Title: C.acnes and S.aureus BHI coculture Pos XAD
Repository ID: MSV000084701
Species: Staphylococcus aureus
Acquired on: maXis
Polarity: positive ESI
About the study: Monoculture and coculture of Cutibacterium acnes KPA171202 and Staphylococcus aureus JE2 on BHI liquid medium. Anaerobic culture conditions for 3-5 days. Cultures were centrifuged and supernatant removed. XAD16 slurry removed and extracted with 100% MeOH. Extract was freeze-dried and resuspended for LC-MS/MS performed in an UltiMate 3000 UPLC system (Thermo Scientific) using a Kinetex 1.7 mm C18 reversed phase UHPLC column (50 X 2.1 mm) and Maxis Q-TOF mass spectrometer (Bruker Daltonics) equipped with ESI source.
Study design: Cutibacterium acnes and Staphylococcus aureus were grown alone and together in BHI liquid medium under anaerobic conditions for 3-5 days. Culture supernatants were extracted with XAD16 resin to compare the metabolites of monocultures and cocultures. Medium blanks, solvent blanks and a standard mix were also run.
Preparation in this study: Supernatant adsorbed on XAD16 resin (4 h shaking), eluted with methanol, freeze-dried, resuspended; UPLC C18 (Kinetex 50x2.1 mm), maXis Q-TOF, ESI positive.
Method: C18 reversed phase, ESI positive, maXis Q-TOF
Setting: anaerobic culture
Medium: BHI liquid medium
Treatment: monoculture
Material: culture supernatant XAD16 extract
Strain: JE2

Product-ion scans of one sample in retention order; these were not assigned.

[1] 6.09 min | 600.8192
- (136.077, 11)
- (155.083, 8)
- (183.149, 14)
- (185.166, 5)
- (211.144, 17)
- (217.134, 18)
- (218.138, 4)
- (229.155, 70)
- (230.156, 10)
- (233.127, 6)
- (245.129, 19)
- (246.135, 4)
- (247.120, 22)
- (261.125, 6)
- (263.138, 6)
- (266.150, 7)
- (270.141, 5)
- (275.114, 18)
- (284.158, 7)
- (286.176, 19)
- (287.184, 4)
- (294.145, 10)
- (312.154, 17)
- (326.207, 8)
- (327.209, 4)
- (337.221, 4)
- (360.191, 11)
- (372.171, 4)
- (383.227, 100)
- (384.230, 23)
- (399.203, 10)
- (411.225, 27)
- (412.224, 5)
- (530.294, 8)
- (562.270, 4)
- (574.286, 5)

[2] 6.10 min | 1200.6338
- (217.131, 3)
- (229.155, 11)
- (230.160, 2)
- (245.124, 4)
- (252.135, 2)
- (286.176, 4)
- (365.220, 2)
- (380.193, 1)
- (383.228, 100)
- (384.233, 23)
- (385.232, 3)
- (399.205, 9)
- (400.202, 2)
- (408.195, 5)
- (409.198, 1)
- (411.223, 19)
- (412.224, 5)
- (530.295, 2)
- (546.307, 1)
- (574.288, 21)
- (575.291, 6)
- (576.282, 1)
- (583.326, 2)
- (609.334, 2)
- (627.350, 62)
- (628.353, 24)
- (629.353, 3)
- (671.339, 3)
- (769.353, 2)
- (790.416, 11)
- (791.420, 8)
- (792.415, 1)
- (818.401, 4)
- (819.408, 2)
- (889.486, 2)
- (1200.627, 3)

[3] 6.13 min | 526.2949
- (98.099, 11)
- (120.082, 22)
- (159.090, 3)
- (167.118, 3)
- (169.133, 4)
- (181.100, 4)
- (195.114, 7)
- (197.165, 28)
- (198.129, 3)
- (198.172, 4)
- (209.090, 4)
- (215.137, 3)
- (217.133, 8)
- (225.160, 17)
- (227.102, 5)
- (229.157, 6)
- (233.166, 5)
- (244.133, 3)
- (245.114, 100)
- (246.120, 11)
- (247.120, 3)
- (263.140, 4)
- (306.147, 3)
- (314.177, 4)
- (330.217, 4)
- (342.180, 40)
- (343.182, 9)
- (355.156, 4)
- (358.213, 6)
- (427.273, 15)
- (455.265, 30)
- (456.269, 7)
- (472.296, 8)
- (473.300, 4)
- (486.271, 5)
- (523.247, 4)

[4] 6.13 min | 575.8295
- (120.083, 27)
- (169.171, 12)
- (186.124, 14)
- (195.111, 11)
- (197.165, 64)
- (199.107, 40)
- (211.144, 9)
- (215.140, 45)
- (216.146, 10)
- (217.133, 10)
- (222.124, 22)
- (225.160, 24)
- (227.101, 60)
- (228.106, 9)
- (229.116, 24)
- (229.153, 11)
- (230.116, 12)
- (245.128, 19)
- (247.131, 11)
- (268.204, 10)
- (284.125, 12)
- (314.182, 9)
- (326.169, 13)
- (326.204, 25)
- (342.180, 64)
- (343.184, 15)
- (344.181, 100)
- (345.181, 16)
- (397.204, 11)
- (425.220, 11)
- (427.266, 10)
- (455.263, 47)
- (456.274, 15)
- (472.291, 22)
- (486.275, 11)
- (555.340, 11)

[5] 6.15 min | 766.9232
- (169.134, 16)
- (197.129, 5)
- (199.107, 8)
- (227.103, 25)
- (229.118, 8)
- (229.153, 7)
- (245.120, 4)
- (247.127, 5)
- (268.201, 7)
- (292.128, 4)
- (296.195, 6)
- (310.139, 16)
- (342.181, 9)
- (344.180, 96)
- (345.184, 19)
- (381.212, 28)
- (382.215, 4)
- (395.266, 5)
- (409.207, 90)
- (410.211, 19)
- (455.266, 12)
- (472.242, 4)
- (472.293, 7)
- (480.279, 23)
- (481.284, 7)
- (508.275, 100)
- (509.279, 29)
- (510.278, 5)
- (555.331, 7)
- (579.348, 5)
- (583.324, 63)
- (584.326, 24)
- (585.328, 5)
- (607.344, 33)
- (608.345, 12)
- (682.389, 10)

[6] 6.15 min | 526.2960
- (120.081, 8)
- (133.087, 4)
- (148.063, 4)
- (167.117, 6)
- (195.115, 4)
- (197.126, 5)
- (197.167, 19)
- (201.122, 5)
- (203.101, 4)
- (209.096, 4)
- (213.122, 4)
- (215.140, 7)
- (217.133, 9)
- (225.125, 5)
- (225.161, 13)
- (227.098, 5)
- (229.154, 7)
- (245.114, 100)
- (246.115, 12)
- (272.157, 6)
- (297.108, 4)
- (314.187, 7)
- (340.152, 5)
- (342.178, 32)
- (343.186, 11)
- (358.209, 4)
- (375.225, 4)
- (410.167, 19)
- (411.166, 12)
- (427.267, 10)
- (428.271, 5)
- (455.262, 23)
- (456.269, 8)
- (472.290, 8)
- (523.258, 22)
- (524.250, 12)

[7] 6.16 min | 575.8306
- (98.101, 19)
- (120.082, 25)
- (133.088, 24)
- (183.149, 26)
- (186.123, 25)
- (195.110, 17)
- (197.129, 15)
- (197.165, 94)
- (199.110, 46)
- (201.124, 17)
- (205.094, 15)
- (209.092, 17)
- (211.144, 32)
- (215.140, 71)
- (216.138, 16)
- (222.124, 59)
- (225.157, 50)
- (227.102, 92)
- (228.103, 15)
- (229.119, 27)
- (229.154, 38)
- (230.116, 23)
- (245.127, 28)
- (247.127, 16)
- (284.122, 24)
- (326.175, 22)
- (326.206, 100)
- (342.180, 75)
- (343.184, 14)
- (344.183, 100)
- (345.188, 13)
- (358.212, 16)
- (427.267, 13)
- (455.265, 75)
- (472.293, 17)
- (473.298, 14)

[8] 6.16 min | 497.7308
- (116.073, 98)
- (120.083, 13)
- (126.057, 19)
- (129.067, 12)
- (136.077, 100)
- (137.079, 12)
- (147.075, 18)
- (169.133, 13)
- (173.090, 15)
- (183.147, 25)
- (185.052, 18)
- (211.146, 14)
- (229.155, 82)
- (233.129, 71)
- (241.080, 12)
- (244.094, 39)
- (245.129, 23)
- (248.086, 54)
- (248.141, 17)
- (251.135, 12)
- (260.086, 21)
- (261.126, 29)
- (262.103, 22)
- (279.134, 25)
- (328.123, 13)
- (331.123, 22)
- (341.113, 15)
- (342.089, 12)
- (358.213, 11)
- (359.118, 67)
- (360.127, 14)
- (391.157, 15)
- (427.180, 16)
- (443.154, 15)
- (461.171, 39)
- (478.191, 23)

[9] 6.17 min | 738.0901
- (120.082, 7)
- (169.136, 10)
- (197.129, 14)
- (199.110, 14)
- (212.104, 12)
- (215.137, 12)
- (226.156, 36)
- (227.103, 35)
- (227.163, 8)
- (228.104, 8)
- (229.113, 10)
- (229.155, 42)
- (230.113, 8)
- (231.100, 7)
- (244.127, 23)
- (245.116, 19)
- (246.116, 9)
- (247.129, 18)
- (254.152, 24)
- (302.174, 9)
- (314.187, 7)
- (342.176, 10)
- (344.180, 100)
- (345.183, 17)
- (350.173, 8)
- (409.245, 9)
- (440.250, 21)
- (455.264, 23)
- (472.239, 7)
- (472.294, 8)
- (519.297, 7)
- (537.304, 9)
- (583.322, 42)
- (584.325, 19)
- (638.353, 14)
- (736.356, 10)

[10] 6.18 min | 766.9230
- (169.134, 24)
- (197.129, 7)
- (199.108, 12)
- (227.104, 26)
- (229.119, 8)
- (229.157, 10)
- (230.116, 7)
- (244.127, 9)
- (245.122, 7)
- (247.126, 6)
- (268.203, 8)
- (292.130, 7)
- (296.195, 8)
- (310.140, 14)
- (342.183, 10)
- (344.181, 97)
- (345.185, 25)
- (381.213, 40)
- (382.217, 7)
- (409.206, 82)
- (410.209, 19)
- (427.272, 5)
- (452.183, 6)
- (454.229, 6)
- (455.263, 13)
- (472.245, 5)
- (480.281, 20)
- (486.270, 6)
- (508.275, 100)
- (509.279, 25)
- (555.333, 6)
- (583.324, 68)
- (584.325, 28)
- (607.342, 33)
- (608.346, 13)
- (682.390, 8)

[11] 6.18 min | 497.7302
- (116.072, 100)
- (120.083, 14)
- (126.054, 8)
- (133.063, 8)
- (136.076, 39)
- (147.078, 12)
- (183.149, 12)
- (185.060, 13)
- (197.133, 10)
- (229.155, 36)
- (231.065, 10)
- (233.132, 23)
- (233.165, 10)
- (234.133, 10)
- (244.092, 34)
- (244.134, 10)
- (245.122, 10)
- (248.089, 23)
- (260.087, 14)
- (261.127, 20)
- (261.160, 15)
- (262.101, 10)
- (276.135, 12)
- (279.141, 11)
- (280.136, 8)
- (313.116, 13)
- (328.135, 8)
- (331.127, 10)
- (341.106, 9)
- (359.121, 44)
- (427.177, 9)
- (443.152, 10)
- (460.176, 10)
- (461.171, 13)
- (472.163, 9)
- (478.198, 7)

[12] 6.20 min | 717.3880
- (169.134, 11)
- (197.128, 6)
- (217.133, 3)
- (226.155, 2)
- (229.154, 5)
- (244.129, 4)
- (245.113, 100)
- (246.116, 13)
- (247.116, 2)
- (268.201, 4)
- (292.129, 5)
- (296.195, 7)
- (310.140, 12)
- (342.180, 9)
- (355.162, 4)
- (381.212, 19)
- (382.213, 5)
- (409.208, 45)
- (410.210, 11)
- (411.213, 4)
- (427.267, 2)
- (455.263, 11)
- (456.269, 4)
- (472.293, 4)
- (480.280, 12)
- (481.284, 3)
- (486.273, 4)
- (508.277, 43)
- (509.278, 14)
- (555.327, 4)
- (583.324, 40)
- (584.327, 16)
- (585.332, 3)
- (607.345, 12)
- (608.342, 3)
- (682.395, 4)

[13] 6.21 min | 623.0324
- (204.975, 4)
- (245.938, 4)
- (289.942, 8)
- (291.938, 4)
- (329.957, 5)
- (331.953, 9)
- (333.949, 3)
- (351.958, 8)
- (373.963, 5)
- (393.971, 20)
- (395.966, 4)
- (413.975, 12)
- (415.972, 11)
- (455.985, 16)
- (457.981, 6)
- (475.993, 20)
- (477.988, 31)
- (478.990, 4)
- (540.006, 89)
- (541.010, 13)
- (558.014, 32)
- (602.022, 4)
- (623.031, 100)

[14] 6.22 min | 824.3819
- (167.034, 4)
- (204.086, 5)
- (212.105, 25)
- (213.086, 5)
- (215.139, 4)
- (217.083, 13)
- (229.155, 100)
- (230.159, 10)
- (274.093, 17)
- (275.104, 7)
- (284.123, 6)
- (288.118, 8)
- (343.197, 4)
- (344.188, 5)
- (358.139, 6)
- (376.147, 12)
- (383.229, 6)
- (440.251, 58)
- (441.251, 15)
- (445.168, 6)
- (463.174, 4)
- (473.167, 15)
- (474.172, 4)
- (487.184, 4)
- (491.176, 61)
- (492.179, 16)
- (516.217, 6)
- (534.216, 26)
- (535.223, 7)
- (558.216, 4)
- (562.214, 35)
- (563.217, 14)
- (619.311, 4)
- (629.306, 4)
- (647.301, 17)
- (648.305, 5)

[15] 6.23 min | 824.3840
- (167.085, 6)
- (212.103, 14)
- (217.081, 9)
- (229.155, 100)
- (230.160, 13)
- (274.093, 12)
- (275.099, 7)
- (288.120, 12)
- (292.104, 7)
- (314.147, 4)
- (343.194, 5)
- (344.174, 4)
- (358.140, 7)
- (376.149, 11)
- (383.231, 4)
- (419.190, 4)
- (423.219, 5)
- (440.250, 54)
- (441.254, 12)
- (445.174, 4)
- (473.166, 18)
- (474.172, 4)
- (487.184, 4)
- (491.177, 54)
- (492.181, 11)
- (498.196, 4)
- (516.206, 5)
- (534.219, 24)
- (535.217, 9)
- (544.201, 5)
- (562.215, 36)
- (563.221, 11)
- (619.305, 6)
- (629.290, 4)
- (647.301, 19)
- (648.308, 6)

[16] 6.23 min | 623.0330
- (289.944, 5)
- (311.944, 4)
- (331.952, 11)
- (351.958, 6)
- (353.958, 5)
- (373.960, 4)
- (393.971, 20)
- (395.968, 4)
- (413.978, 11)
- (415.972, 10)
- (455.988, 15)
- (457.980, 5)
- (475.992, 19)
- (477.988, 31)
- (540.006, 86)
- (541.008, 12)
- (558.017, 28)
- (559.024, 5)
- (623.031, 100)

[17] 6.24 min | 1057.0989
- (227.164, 2)
- (229.151, 2)
- (244.134, 2)
- (245.113, 100)
- (246.118, 13)
- (254.149, 6)
- (342.186, 2)
- (344.180, 3)
- (351.201, 2)
- (355.159, 5)
- (356.153, 3)
- (360.191, 3)
- (373.173, 5)
- (374.169, 3)
- (440.255, 4)
- (455.261, 4)
- (472.304, 4)
- (486.270, 3)
- (520.290, 3)
- (555.323, 3)
- (583.325, 30)
- (584.326, 11)
- (585.327, 4)
- (638.339, 3)
- (664.369, 4)
- (682.392, 3)
- (827.436, 30)
- (828.428, 14)
- (829.431, 5)
- (891.495, 7)
- (892.500, 4)
- (926.506, 4)
- (934.536, 2)
- (1032.614, 6)
- (1033.605, 4)
- (1054.073, 2)

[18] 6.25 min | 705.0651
- (167.117, 6)
- (169.134, 6)
- (212.107, 9)
- (225.126, 5)
- (226.158, 27)
- (227.161, 6)
- (229.156, 35)
- (230.117, 9)
- (244.128, 25)
- (245.113, 100)
- (246.120, 9)
- (254.148, 15)
- (308.188, 5)
- (340.152, 5)
- (342.179, 11)
- (343.187, 9)
- (355.159, 11)
- (373.176, 5)
- (375.135, 6)
- (395.264, 6)
- (396.173, 5)
- (406.233, 5)
- (409.255, 6)
- (427.266, 8)
- (440.252, 9)
- (455.263, 9)
- (456.270, 6)
- (472.286, 12)
- (534.216, 5)
- (537.307, 6)
- (555.327, 5)
- (583.322, 21)
- (584.322, 8)
- (620.352, 6)
- (638.351, 14)
- (644.011, 7)

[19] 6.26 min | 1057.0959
- (204.091, 3)
- (226.152, 2)
- (229.156, 10)
- (244.127, 5)
- (245.112, 100)
- (246.114, 8)
- (254.152, 4)
- (274.092, 3)
- (326.206, 5)
- (342.179, 6)
- (344.187, 3)
- (355.162, 10)
- (356.148, 6)
- (360.188, 5)
- (373.176, 9)
- (376.184, 3)
- (383.236, 3)
- (440.240, 5)
- (455.260, 6)
- (456.268, 3)
- (457.267, 3)
- (472.295, 9)
- (527.255, 3)
- (561.333, 2)
- (583.321, 32)
- (584.327, 16)
- (638.347, 6)
- (790.444, 3)
- (827.426, 39)
- (828.433, 15)
- (829.441, 7)
- (891.483, 5)
- (892.487, 3)
- (893.454, 4)
- (926.508, 6)
- (1032.612, 8)

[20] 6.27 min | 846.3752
- (201.124, 18)
- (215.141, 18)
- (216.099, 31)
- (217.082, 25)
- (227.103, 18)
- (229.155, 59)
- (230.114, 33)
- (234.106, 61)
- (244.129, 45)
- (245.115, 86)
- (246.113, 16)
- (247.112, 17)
- (326.170, 18)
- (342.177, 21)
- (347.195, 20)
- (360.193, 20)
- (368.083, 19)
- (420.206, 15)
- (440.244, 16)
- (452.183, 30)
- (454.191, 29)
- (455.263, 15)
- (473.280, 25)
- (551.283, 23)
- (576.161, 17)
- (583.325, 23)
- (589.289, 15)
- (594.174, 18)
- (595.273, 31)
- (653.318, 25)
- (670.338, 100)
- (671.347, 36)
- (672.340, 20)
- (693.256, 40)
- (757.378, 21)
- (843.411, 19)

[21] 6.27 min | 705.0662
- (183.151, 9)
- (185.094, 12)
- (187.073, 9)
- (197.127, 8)
- (212.103, 27)
- (226.156, 15)
- (227.066, 9)
- (227.105, 9)
- (229.155, 100)
- (230.112, 26)
- (230.155, 13)
- (241.081, 12)
- (244.129, 12)
- (245.078, 14)
- (245.114, 92)
- (246.116, 18)
- (254.153, 12)
- (314.187, 8)
- (316.115, 17)
- (331.162, 11)
- (342.179, 20)
- (343.196, 8)
- (355.142, 8)
- (409.244, 12)
- (428.211, 18)
- (440.247, 24)
- (455.264, 14)
- (517.206, 8)
- (534.224, 11)
- (535.229, 10)
- (583.328, 16)
- (584.328, 15)
- (638.355, 12)
- (644.009, 12)
- (647.307, 9)
- (703.327, 8)

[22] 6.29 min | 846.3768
- (216.099, 30)
- (217.082, 18)
- (227.104, 15)
- (228.134, 16)
- (229.152, 56)
- (230.112, 32)
- (230.159, 17)
- (234.107, 68)
- (244.139, 16)
- (245.112, 63)
- (326.205, 19)
- (344.183, 18)
- (360.196, 19)
- (420.209, 25)
- (437.235, 23)
- (440.245, 17)
- (452.186, 35)
- (454.232, 23)
- (473.273, 27)
- (573.294, 16)
- (583.324, 22)
- (584.317, 14)
- (594.183, 24)
- (595.270, 32)
- (670.341, 100)
- (671.339, 43)
- (675.254, 25)
- (693.249, 41)
- (708.373, 20)
- (757.375, 27)
- (758.377, 15)
- (806.344, 14)
- (837.396, 14)
- (843.429, 22)
- (843.521, 20)
- (844.423, 16)

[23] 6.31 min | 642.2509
- (130.052, 9)
- (136.076, 6)
- (147.078, 12)
- (155.085, 4)
- (159.089, 4)
- (167.082, 100)
- (168.085, 11)
- (177.111, 5)
- (183.148, 6)
- (185.054, 11)
- (186.122, 4)
- (187.110, 4)
- (195.077, 98)
- (196.083, 8)
- (207.082, 3)
- (215.138, 9)
- (216.143, 3)
- (229.155, 10)
- (230.118, 7)
- (235.142, 3)
- (244.128, 7)
- (245.074, 11)
- (245.122, 3)
- (262.102, 22)
- (310.116, 5)
- (335.146, 5)
- (353.163, 14)
- (354.175, 4)
- (365.218, 4)
- (381.154, 9)
- (382.167, 5)
- (450.185, 4)
- (496.174, 5)
- (513.211, 4)
- (544.189, 4)
- (611.277, 4)

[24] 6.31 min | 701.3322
- (120.086, 5)
- (148.061, 5)
- (169.135, 6)
- (185.090, 5)
- (187.106, 7)
- (189.090, 4)
- (195.071, 5)
- (212.103, 23)
- (215.136, 7)
- (226.155, 4)
- (227.065, 17)
- (229.153, 100)
- (230.116, 13)
- (230.156, 19)
- (244.125, 6)
- (245.076, 22)
- (245.108, 9)
- (288.122, 7)
- (289.126, 4)
- (314.150, 7)
- (316.114, 17)
- (317.119, 8)
- (326.168, 4)
- (375.139, 6)
- (396.178, 6)
- (412.181, 5)
- (413.166, 6)
- (428.212, 6)
- (440.249, 20)
- (441.252, 9)
- (482.186, 10)
- (516.210, 5)
- (534.217, 12)
- (535.223, 5)
- (620.322, 5)
- (644.017, 6)

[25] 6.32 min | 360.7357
- (96.049, 5)
- (101.076, 6)
- (103.056, 6)
- (115.051, 5)
- (127.083, 6)
- (140.144, 43)
- (147.077, 7)
- (148.118, 5)
- (154.160, 18)
- (156.081, 6)
- (168.077, 7)
- (169.063, 5)
- (169.136, 14)
- (170.064, 10)
- (175.078, 5)
- (176.145, 8)
- (181.018, 6)
- (184.098, 6)
- (186.040, 5)
- (188.142, 5)
- (197.126, 8)
- (201.124, 13)
- (202.127, 5)
- (217.102, 6)
- (227.104, 16)
- (228.111, 5)
- (233.095, 5)
- (236.104, 5)
- (244.127, 15)
- (245.127, 5)
- (250.106, 12)
- (253.227, 95)
- (254.233, 14)
- (262.173, 5)
- (281.222, 100)
- (282.222, 11)

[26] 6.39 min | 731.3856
- (169.134, 19)
- (187.103, 8)
- (211.141, 12)
- (212.102, 9)
- (215.145, 15)
- (217.145, 7)
- (227.105, 15)
- (229.155, 34)
- (230.111, 12)
- (244.125, 16)
- (245.112, 100)
- (246.113, 9)
- (263.142, 9)
- (264.140, 10)
- (267.133, 13)
- (296.198, 13)
- (326.203, 11)
- (338.137, 9)
- (344.177, 19)
- (384.214, 14)
- (406.191, 16)
- (409.208, 14)
- (427.271, 10)
- (437.201, 36)
- (438.195, 8)
- (440.247, 8)
- (455.264, 14)
- (508.280, 10)
- (536.272, 35)
- (537.279, 9)
- (555.329, 9)
- (583.325, 34)
- (584.333, 15)
- (635.341, 9)
- (682.389, 8)
- (728.272, 12)

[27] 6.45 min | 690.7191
- (116.075, 4)
- (120.081, 5)
- (147.078, 4)
- (177.113, 5)
- (183.111, 7)
- (183.152, 5)
- (197.129, 5)
- (209.093, 4)
- (211.142, 4)
- (212.103, 5)
- (215.140, 6)
- (227.068, 7)
- (229.156, 24)
- (242.146, 4)
- (245.114, 100)
- (246.115, 13)
- (298.102, 5)
- (308.197, 6)
- (342.181, 9)
- (343.187, 4)
- (406.194, 17)
- (407.191, 5)
- (409.250, 5)
- (440.248, 7)
- (441.249, 4)
- (455.264, 11)
- (472.287, 7)
- (486.271, 5)
- (534.223, 5)
- (535.232, 4)
- (537.303, 9)
- (555.320, 4)
- (583.324, 34)
- (584.331, 9)
- (620.342, 5)
- (638.350, 15)

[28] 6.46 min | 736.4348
- (116.073, 1)
- (120.083, 2)
- (212.103, 1)
- (215.136, 1)
- (226.117, 1)
- (229.125, 1)
- (229.156, 5)
- (230.113, 1)
- (244.129, 2)
- (245.126, 2)
- (307.126, 12)
- (308.123, 2)
- (344.157, 1)
- (406.194, 100)
- (407.197, 18)
- (408.206, 3)

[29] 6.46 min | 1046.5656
- (229.156, 4)
- (230.113, 10)
- (245.112, 100)
- (246.115, 20)
- (308.160, 4)
- (308.207, 5)
- (331.156, 5)
- (342.178, 4)
- (344.181, 9)
- (373.174, 9)
- (405.222, 4)
- (409.243, 6)
- (440.247, 7)
- (455.262, 4)
- (495.173, 4)
- (519.295, 7)
- (530.254, 5)
- (537.313, 9)
- (553.240, 4)
- (583.320, 17)
- (584.329, 11)
- (606.283, 4)
- (619.359, 8)
- (638.347, 11)
- (660.285, 4)
- (661.312, 4)
- (827.427, 23)
- (828.436, 9)
- (829.430, 6)
- (848.452, 8)
- (849.410, 12)
- (850.402, 4)
- (851.427, 4)
- (926.498, 5)
- (941.525, 5)
- (1032.614, 9)

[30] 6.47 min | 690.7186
- (133.089, 6)
- (136.078, 10)
- (147.100, 7)
- (177.110, 8)
- (183.106, 8)
- (197.129, 10)
- (199.107, 11)
- (211.108, 7)
- (212.104, 6)
- (215.139, 17)
- (217.082, 6)
- (227.106, 12)
- (229.154, 39)
- (230.114, 8)
- (230.155, 14)
- (244.124, 6)
- (245.113, 100)
- (246.115, 15)
- (280.202, 6)
- (297.192, 7)
- (308.169, 6)
- (308.194, 6)
- (342.183, 19)
- (406.195, 22)
- (411.181, 6)
- (415.220, 7)
- (440.255, 7)
- (441.243, 7)
- (455.265, 23)
- (472.289, 8)
- (534.213, 7)
- (583.328, 16)
- (584.328, 12)
- (620.339, 8)
- (638.353, 15)
- (639.346, 6)
